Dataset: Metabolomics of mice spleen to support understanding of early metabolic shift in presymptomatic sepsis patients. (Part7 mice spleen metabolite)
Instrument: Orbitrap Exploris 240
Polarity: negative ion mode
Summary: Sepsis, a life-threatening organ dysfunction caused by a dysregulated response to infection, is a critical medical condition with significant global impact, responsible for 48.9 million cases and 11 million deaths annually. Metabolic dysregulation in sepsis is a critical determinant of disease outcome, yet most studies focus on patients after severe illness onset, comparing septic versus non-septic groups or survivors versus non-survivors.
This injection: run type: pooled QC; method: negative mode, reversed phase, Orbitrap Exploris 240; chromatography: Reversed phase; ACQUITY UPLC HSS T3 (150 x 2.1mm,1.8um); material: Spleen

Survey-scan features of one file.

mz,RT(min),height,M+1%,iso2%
456.304,8.82,2.2e5,-,-
410.299,8.82,2.0e5,-,-
725.149,8.82,1.8e5,34,31
203.082,8.82,1.6e5,-,-
703.166,8.82,1.5e5,39,33
110.976,8.82,1.4e5,-,-
496.284,8.82,1.4e5,-,-
501.203,8.82,1.3e5,-,-
469.264,8.82,1.2e5,-,-
557.197,8.82,1.2e5,-,-
555.239,8.82,1.2e5,-,-
555.197,8.82,1.1e5,-,-
687.194,8.82,1.0e5,-,-
455.188,8.82,1.0e5,-,-
392.907,8.82,9.5e4,-,-
715.199,8.82,9.1e4,-,-
935.513,8.82,8.3e4,-,-
755.182,8.82,8.0e4,-,-
185.947,8.82,7.5e4,-,-
353.200,8.82,7.5e4,-,-
551.198,8.82,7.3e4,-,-
293.179,8.82,7.2e4,-,-
683.255,8.82,7.2e4,-,-
574.225,8.82,6.4e4,-,-
559.201,8.82,6.0e4,-,-
573.218,8.82,5.7e4,-,-
548.195,8.83,2.8e5,45,-
559.176,8.83,1.9e5,-,-
403.953,8.83,1.8e5,30,-
565.239,8.83,1.3e5,40,-
647.206,8.83,1.2e5,-,-
761.199,8.83,1.1e5,46,-
554.196,8.83,9.8e4,-,-
561.174,8.83,8.3e4,43,-
570.210,8.83,8.0e4,-,-
495.266,8.83,7.3e4,-,-
393.250,8.84,9.8e4,-,-
376.891,8.84,9.7e4,-,-
300.920,8.84,8.7e4,-,-
125.873,8.85,4.3e5,-,-
436.132,8.85,1.5e5,-,-
446.162,8.85,1.2e5,-,-
438.129,8.85,7.8e4,-,-
394.152,8.86,1.3e5,-,-
445.149,8.86,1.0e5,-,-
377.162,8.86,1.0e5,-,-
102.934,8.92,6.9e4,-,-
544.998,8.94,2.0e5,33,-
600.008,8.94,9.2e4,-,-
511.963,8.94,6.2e4,-,-
530.025,8.95,1.3e5,-,-
219.951,8.95,8.8e4,-,-
102.933,8.95,7.2e4,-,-
593.074,8.96,7.2e4,-,-
379.156,8.97,2.9e5,20,-
396.146,8.97,1.1e5,-,-
457.099,8.97,9.9e4,-,-
661.062,8.97,6.8e4,-,-
447.144,8.98,1.2e5,28,-
525.087,8.98,1.1e5,-,-
223.901,8.98,8.5e4,-,-
206.855,9.01,6.3e4,-,-
400.069,9.05,6.4e4,-,-
408.101,9.06,2.1e5,15,27
398.072,9.06,1.1e5,-,-
438.178,9.06,6.4e4,-,-
418.130,9.07,1.4e5,-,-
421.188,9.07,5.8e4,-,-
393.250,9.08,4.6e5,19,-
482.138,9.08,9.7e4,-,-
219.951,9.08,7.9e4,-,-
738.022,9.08,6.7e4,-,-
383.221,9.08,6.5e4,-,-
444.166,9.08,6.1e4,-,-
417.208,9.08,5.8e4,-,-
472.109,9.09,4.9e5,27,69
495.115,9.09,2.8e5,19,34
459.139,9.09,2.5e5,22,-
514.149,9.09,1.2e5,-,-
550.126,9.09,7.2e4,-,-
434.137,9.09,6.4e4,-,-
455.188,9.10,7.5e4,-,-
443.332,9.15,1.5e5,-,-
532.220,9.15,8.1e4,-,-
542.249,9.15,7.6e4,-,-
219.951,9.17,7.9e4,-,-
489.214,9.19,2.1e5,-,-
557.202,9.19,1.1e5,-,-
223.901,9.19,1.0e5,-,-
204.018,9.19,5.7e4,-,-
506.204,9.20,1.1e5,-,-
195.874,9.20,9.3e4,-,-
567.157,9.20,6.1e4,-,-
164.836,9.20,6.0e4,-,-
102.933,9.21,7.6e4,-,-
699.962,9.26,1.0e5,-,-
701.960,9.26,6.1e4,-,-
408.101,9.27,3.8e5,20,30
421.078,9.27,2.1e5,19,40
373.204,9.27,1.2e5,-,-
418.130,9.27,1.2e5,-,-
480.103,9.27,1.0e5,-,-
510.133,9.27,9.4e4,-,-
520.162,9.27,8.1e4,-,-
431.107,9.27,7.6e4,-,-
447.093,9.27,6.5e4,-,-
470.074,9.27,6.3e4,-,-
445.092,9.27,6.2e4,-,-
121.904,9.27,6.2e4,-,-
402.066,9.27,6.0e4,-,-
709.991,9.28,1.8e5,27,24
219.951,9.28,8.1e4,-,-
102.934,9.29,8.5e4,-,-
411.881,9.30,6.1e4,-,-
250.145,9.31,8.5e4,-,-
223.901,9.32,9.9e4,-,-
371.292,9.32,7.7e4,-,-
102.934,9.37,6.7e4,-,-
529.305,9.42,3.0e5,28,-
361.166,9.42,9.1e4,-,-
102.933,9.43,7.4e4,-,-
461.159,9.45,1.4e5,-,-
471.115,9.45,1.1e5,23,-
219.951,9.45,1.0e5,-,-
539.102,9.45,9.4e4,-,-
200.859,9.45,5.8e4,-,-
393.172,9.46,2.8e5,21,-
223.901,9.46,1.1e5,-,-
410.162,9.46,1.0e5,-,-
492.195,9.46,7.7e4,-,-
607.090,9.46,7.4e4,-,-
675.078,9.46,5.7e4,-,-
482.166,9.47,7.7e4,-,-
102.933,9.47,6.4e4,-,-
573.332,9.49,2.1e5,-,-
130.937,9.51,1.3e5,-,-
121.905,9.51,7.1e4,-,-
241.914,9.51,5.9e4,-,-
617.358,9.56,1.2e5,32,-
661.385,9.58,7.1e4,-,-
410.162,9.61,5.7e4,-,-
223.901,9.62,1.0e5,-,-
705.410,9.62,6.7e4,-,-
219.951,9.63,1.1e5,-,-
102.934,9.63,7.6e4,-,-
102.934,9.74,7.1e4,-,-
412.192,9.78,8.1e4,-,-
223.901,9.79,1.0e5,-,-
754.740,9.79,6.2e4,-,-
102.934,9.80,7.9e4,-,-
219.951,9.85,9.9e4,-,-
102.934,9.85,6.9e4,-,-
223.901,9.88,1.1e5,-,-
102.934,9.91,6.8e4,-,-
186.904,9.93,1.4e5,-,-
183.856,9.93,6.6e4,-,-
163.897,9.94,9.5e4,-,-
134.895,9.94,8.9e4,-,-
145.923,9.94,7.2e4,-,-
219.951,9.97,9.4e4,-,-
606.039,9.98,3.3e5,47,32
596.010,9.98,1.6e5,46,68
588.331,10.02,2.2e5,34,-
407.187,10.03,1.3e5,-,-
564.331,10.03,1.2e5,-,-
132.868,10.04,2.7e5,-,-
485.131,10.04,6.4e4,-,-
328.099,10.05,2.8e5,-,-
341.076,10.05,7.2e4,-,-
380.069,10.05,6.2e4,-,-
219.951,10.08,1.1e5,-,-
219.950,10.16,9.2e4,-,-
480.811,10.16,5.8e4,-,-
223.901,10.18,1.1e5,-,-
102.934,10.19,7.6e4,-,-
381.232,10.26,4.1e5,19,-
223.902,10.26,1.1e5,-,-
219.951,10.26,7.8e4,-,-
219.951,10.31,1.0e5,-,-
462.878,10.31,9.5e4,-,-
223.901,10.41,1.1e5,-,-
102.934,10.41,6.9e4,-,-
134.895,10.45,1.2e5,-,-
98.939,10.45,1.1e5,-,-
219.950,10.45,1.1e5,-,-
223.901,10.46,1.1e5,-,-
425.258,10.47,2.7e5,24,-
102.933,10.47,6.3e4,-,-
349.867,10.50,6.0e4,-,-
219.951,10.53,1.3e5,-,-
102.934,10.55,7.6e4,-,-
469.284,10.60,1.8e5,30,-
200.859,10.61,7.0e4,-,-
102.934,10.63,7.1e4,-,-
513.311,10.73,9.3e4,-,-
223.902,10.75,1.2e5,-,-
219.951,10.76,1.1e5,-,-
223.901,10.80,9.4e4,-,-
321.211,10.82,8.4e4,-,-
557.337,10.84,6.8e4,-,-
